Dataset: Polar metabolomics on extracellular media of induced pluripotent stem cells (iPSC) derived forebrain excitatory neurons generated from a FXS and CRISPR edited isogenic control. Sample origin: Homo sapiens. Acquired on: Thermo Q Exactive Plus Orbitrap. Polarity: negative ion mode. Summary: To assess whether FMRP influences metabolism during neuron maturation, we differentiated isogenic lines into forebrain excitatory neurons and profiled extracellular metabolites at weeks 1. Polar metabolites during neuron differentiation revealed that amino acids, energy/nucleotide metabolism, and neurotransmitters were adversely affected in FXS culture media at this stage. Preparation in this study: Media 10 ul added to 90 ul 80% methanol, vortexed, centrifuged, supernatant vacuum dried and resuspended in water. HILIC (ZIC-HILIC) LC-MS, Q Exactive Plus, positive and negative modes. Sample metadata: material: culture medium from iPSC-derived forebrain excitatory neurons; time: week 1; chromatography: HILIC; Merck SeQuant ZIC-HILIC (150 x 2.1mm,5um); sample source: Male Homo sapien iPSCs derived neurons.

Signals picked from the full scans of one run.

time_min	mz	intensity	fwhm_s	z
0.08	107.035	6.3e6	7	-
0.08	132.056	3.1e6	7	-
0.13	106.040	1.4e7	15	-
0.13	166.053	1.3e6	9	-
0.28	107.035	6.0e6	4	-
0.28	132.056	2.9e6	16	-
0.28	107.043	7.5e5	17	-
0.42	166.053	1.4e6	29	-
0.52	106.040	1.5e7	12	-
0.52	132.056	3.4e6	19	-
0.52	118.040	1.3e6	28	-
0.69	106.040	1.6e7	15	-
0.69	107.035	7.2e6	28	-
0.84	132.056	3.7e6	25	-
0.84	118.040	1.5e6	15	-
0.84	92.024	1.2e6	33	1
0.84	124.051	8.4e5	112	-
0.86	107.035	7.6e6	16	-
0.86	120.056	1.6e6	77	-
0.86	133.051	1.2e6	64	-
0.86	107.043	9.7e5	48	-
0.86	90.008	8.9e5	66	-
0.86	117.020	2.9e5	9	-
0.98	166.053	1.3e6	9	-
1.05	117.020	3.2e5	16	-
1.20	118.040	1.4e6	67	-
1.22	106.040	1.5e7	23	-
1.22	107.035	6.7e6	10	-
1.22	132.056	3.8e6	51	-
1.22	98.024	4.3e5	35	-
1.30	107.043	7.5e5	19	-
1.37	106.040	1.3e7	16	-
1.39	93.033	5.9e5	13	-
1.47	92.024	1.0e6	19	-
1.49	166.053	1.3e6	4	-
1.64	107.043	6.2e5	9	-
1.66	93.033	6.0e5	10	-
1.69	166.053	1.4e6	23	-
1.73	107.035	7.6e6	25	-
1.81	98.023	4.2e5	252	-
